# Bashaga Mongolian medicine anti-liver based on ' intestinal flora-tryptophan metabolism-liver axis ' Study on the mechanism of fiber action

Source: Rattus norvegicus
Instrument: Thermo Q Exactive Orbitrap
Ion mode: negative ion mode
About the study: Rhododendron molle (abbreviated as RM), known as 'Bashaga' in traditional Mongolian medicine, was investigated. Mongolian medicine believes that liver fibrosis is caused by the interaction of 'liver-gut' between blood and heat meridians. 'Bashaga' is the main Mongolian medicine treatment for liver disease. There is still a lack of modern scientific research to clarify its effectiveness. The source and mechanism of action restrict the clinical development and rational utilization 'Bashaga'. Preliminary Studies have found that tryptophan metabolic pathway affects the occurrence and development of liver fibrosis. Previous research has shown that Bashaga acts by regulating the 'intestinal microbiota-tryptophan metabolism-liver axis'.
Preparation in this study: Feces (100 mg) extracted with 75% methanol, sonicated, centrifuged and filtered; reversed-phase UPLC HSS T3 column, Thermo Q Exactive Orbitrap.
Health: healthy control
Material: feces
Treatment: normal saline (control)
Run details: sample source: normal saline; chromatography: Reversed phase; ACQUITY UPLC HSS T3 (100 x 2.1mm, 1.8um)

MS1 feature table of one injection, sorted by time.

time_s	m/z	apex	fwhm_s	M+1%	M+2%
509	218.8529	2.8e4	30	-	-
509	762.5328	2.6e4	13	-	-
511	265.1810	3.6e5	11	-	-
511	431.3167	2.5e5	13	29	-
511	480.3097	2.2e5	9	-	-
511	433.2958	2.0e5	9	-	-
511	739.4116	1.1e5	9	-	-
511	467.2413	5.8e4	13	-	-
511	387.2543	5.2e4	9	-	-
511	966.5760	4.8e4	11	97	-
511	343.2306	4.6e4	15	-	-
511	316.7786	4.5e4	37	-	-
511	417.9165	4.2e4	35	-	-
511	627.4808	3.7e4	26	-	-
511	715.4741	3.6e4	13	-	-
511	353.9446	2.9e4	44	-	-
514	205.8391	4.2e5	39	-	-
514	207.8362	3.8e5	48	-	-
514	125.8720	3.4e5	46	-	-
514	299.0956	3.2e5	9	-	-
514	215.8680	2.9e5	46	-	-
514	328.0983	2.7e5	9	-	-
514	232.8584	2.2e5	48	-	-
514	257.2121	2.1e5	11	-	-
514	217.8651	2.0e5	46	-	-
514	318.0695	1.8e5	9	-	-
514	157.8620	1.3e5	28	-	-
514	259.8776	1.3e5	50	-	-
514	161.8488	1.2e5	24	-	-
514	159.8591	7.6e4	37	-	-
514	244.8844	5.8e4	39	-	-
514	389.9216	5.2e4	33	-	-
514	219.8622	5.0e4	76	-	-
514	142.8748	4.6e4	57	-	-
514	381.9600	4.3e4	41	-	-
514	535.3077	4.2e4	13	-	-
514	371.2263	3.7e4	9	-	-
514	206.8239	3.5e4	31	-	-
514	540.8209	3.2e4	17	-	-
514	309.8568	3.1e4	11	-	-
